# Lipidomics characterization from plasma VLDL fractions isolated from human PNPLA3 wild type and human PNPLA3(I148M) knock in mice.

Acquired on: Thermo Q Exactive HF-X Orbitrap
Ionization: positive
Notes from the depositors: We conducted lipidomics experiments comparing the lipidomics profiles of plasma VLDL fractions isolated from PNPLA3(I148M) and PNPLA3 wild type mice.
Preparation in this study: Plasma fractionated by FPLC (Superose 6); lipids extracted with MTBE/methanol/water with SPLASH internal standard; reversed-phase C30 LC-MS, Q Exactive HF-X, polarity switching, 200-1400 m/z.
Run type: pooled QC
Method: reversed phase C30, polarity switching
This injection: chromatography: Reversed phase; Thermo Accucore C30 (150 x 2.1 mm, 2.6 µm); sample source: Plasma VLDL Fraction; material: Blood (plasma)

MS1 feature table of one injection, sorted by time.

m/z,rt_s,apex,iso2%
677.6590,1244,2.1e5,-
758.2210,1244,2.5e5,-
989.8631,1244,2.0e5,-
266.1724,1244,1.8e5,-
592.5650,1245,2.7e5,-
996.7990,1245,2.5e5,-
729.7585,1245,2.4e5,-
295.2488,1245,2.2e5,-
713.6546,1245,2.2e5,-
768.7077,1245,1.9e5,-
211.6898,1246,2.7e5,-
573.4875,1246,2.6e5,-
850.7677,1246,2.5e5,-
237.1331,1246,2.1e5,-
226.1295,1246,1.9e5,-
503.4928,1246,1.8e5,-
252.1809,1246,1.8e5,-
243.1811,1246,2.0e5,-
211.6837,1246,3.6e5,-
891.7756,1246,3.1e5,-
739.5717,1246,2.1e5,-
309.1299,1246,2.0e5,-
825.6932,1247,4.2e5,-
867.6829,1247,3.4e5,-
313.9957,1247,2.2e5,-
283.2241,1247,2.2e5,-
211.9348,1247,2.0e5,-
934.7847,1247,5.8e5,-
739.6032,1247,5.1e5,-
369.3504,1247,3.9e5,-
270.2423,1247,3.2e5,-
235.1298,1247,2.8e5,-
889.7974,1247,2.7e5,-
211.1802,1247,2.6e5,-
834.7531,1247,1.9e5,-
669.6270,1247,1.8e5,-
937.0042,1248,2.5e5,-
759.7525,1248,2.5e5,-
241.1290,1248,2.4e5,-
621.5983,1248,2.4e5,-
719.6484,1248,2.4e5,-
646.6685,1248,3.5e5,-
667.6613,1248,2.8e5,-
325.1611,1248,2.5e5,-
986.8883,1248,2.3e5,-
582.5639,1248,2.1e5,-
542.4256,1248,1.8e5,-
919.7136,1249,6.0e5,-
871.7574,1249,5.8e5,-
214.0893,1249,4.8e5,-
546.2847,1249,3.4e5,-
649.6293,1249,2.5e5,-
293.2694,1249,2.2e5,-
213.1958,1249,6.8e5,-
224.9419,1249,5.2e5,-
587.5871,1249,4.0e5,-
297.1214,1249,3.8e5,-
601.5186,1249,3.7e5,-
748.5243,1249,3.4e5,-
269.1717,1249,3.0e5,-
232.1541,1249,2.2e5,-
240.1701,1249,1.9e5,-
204.1591,1249,1.9e5,-
941.8231,1250,6.7e5,-
224.6981,1250,6.6e5,-
966.8281,1250,4.9e5,-
224.9487,1250,4.7e5,-
618.6370,1250,4.3e5,-
283.1753,1250,3.8e5,-
285.1666,1250,3.8e5,-
577.5131,1250,3.3e5,-
953.8216,1250,2.4e5,-
1029.8801,1250,5.1e5,-
965.8270,1250,4.6e5,-
955.8127,1250,3.3e5,-
895.7023,1250,3.1e5,-
205.0745,1250,3.0e5,-
954.8095,1250,2.9e5,-
1055.8942,1250,2.6e5,-
537.5053,1250,2.5e5,-
686.6565,1250,2.5e5,-
268.1017,1250,2.4e5,-
438.2268,1250,2.2e5,-
254.1606,1250,1.8e5,-
855.7424,1251,4.0e5,-
964.9092,1251,3.3e5,-
991.7674,1251,3.1e5,-
295.2122,1251,2.9e5,-
271.1761,1251,2.6e5,-
577.5662,1251,2.5e5,-
309.2274,1251,2.5e5,-
584.4727,1251,2.0e5,-
255.2175,1251,2.0e5,-
219.0859,1251,2.0e5,-
929.7981,1251,6.0e5,-
914.8153,1251,4.4e5,-
301.4886,1251,3.9e5,-
267.2174,1251,3.5e5,-
327.0076,1251,3.3e5,-
265.0903,1251,3.1e5,-
701.5825,1251,2.9e5,-
453.3966,1251,2.8e5,-
679.6346,1251,2.7e5,-
388.2535,1251,2.4e5,-
1030.8839,1252,4.6e5,-
214.1295,1252,3.4e5,-
225.0606,1252,3.4e5,-
261.1310,1252,3.2e5,-
415.2108,1252,2.9e5,-
248.0449,1252,2.7e5,-
782.7217,1252,2.4e5,-
265.2382,1252,2.3e5,-
332.1483,1252,2.0e5,-
726.6088,1252,1.9e5,-
928.7962,1252,6.3e5,-
946.8172,1252,6.2e5,-
225.0641,1252,4.1e5,-
920.7682,1252,3.5e5,-
993.7786,1252,3.4e5,-
773.7855,1252,3.4e5,-
231.1448,1252,3.1e5,-
758.2212,1252,2.8e5,-
913.7966,1252,2.7e5,-
338.2168,1252,2.2e5,-
246.1200,1253,3.7e5,-
713.6535,1253,2.8e5,-
408.3314,1253,2.7e5,-
325.1610,1253,2.2e5,-
362.1505,1253,4.4e5,-
231.0930,1253,3.1e5,-
259.1396,1253,2.7e5,-
582.5634,1253,2.2e5,-
858.7529,1254,4.5e5,-
503.4933,1254,2.7e5,-
601.6027,1254,1.9e5,-
307.2483,1254,1.9e5,-
340.3315,1254,1.8e5,-
1007.8622,1254,3.2e5,-
731.7203,1254,3.0e5,-
771.6690,1254,3.0e5,-
719.6481,1254,2.3e5,-
212.1584,1254,1.9e5,-
676.6604,1254,3.3e5,-
266.1471,1254,1.9e5,-
319.1721,1255,3.9e5,-
350.2659,1255,3.4e5,-
294.1545,1255,3.2e5,-
705.5840,1255,3.1e5,-
212.1490,1255,2.5e5,-
237.1954,1255,1.9e5,-
327.1771,1255,1.8e5,-
681.4831,1255,2.8e5,-
235.1298,1255,2.1e5,-
729.6573,1256,3.5e5,-
422.3834,1256,2.9e5,-
202.1433,1256,1.8e5,-
322.1856,1256,2.0e5,-
230.6910,1257,4.5e5,-
230.9418,1257,2.9e5,-
239.0798,1257,2.8e5,-
815.7815,1257,5.6e5,-
943.7177,1257,4.1e5,-
230.6983,1257,3.4e5,-
230.9490,1257,2.3e5,-
1071.9376,1257,2.1e5,-
718.7258,1258,3.5e5,-
269.0642,1258,2.8e5,-
241.1290,1258,2.2e5,-
731.6851,1258,2.0e5,-
313.1614,1258,2.0e5,-
280.1754,1258,1.9e5,-
709.6126,1258,2.7e5,-
808.7385,1259,4.9e5,-
714.6027,1259,3.8e5,-
680.6725,1259,1.8e5,-
967.8063,1259,5.5e5,-
339.3446,1259,3.6e5,-
332.1485,1259,2.4e5,-
917.7929,1259,2.1e5,-
226.1295,1259,2.0e5,-
313.1163,1259,1.8e5,-
891.7407,1260,3.5e5,-
213.1095,1260,3.1e5,-
801.8170,1260,2.4e5,-
204.1592,1260,2.2e5,-
308.2427,1260,1.9e5,-
957.8229,1260,2.7e5,-
782.7231,1260,2.1e5,-
680.5775,1260,1.9e5,-
285.1304,1261,6.8e5,-
852.6821,1261,6.4e5,-
931.8076,1261,4.1e5,-
739.5734,1261,3.1e5,-
353.1541,1261,3.0e5,-
227.0700,1261,2.3e5,-
717.6132,1261,2.3e5,-
865.7255,1261,6.0e5,-
339.1385,1262,2.9e5,-
283.0799,1262,2.6e5,-
341.2658,1262,2.6e5,-
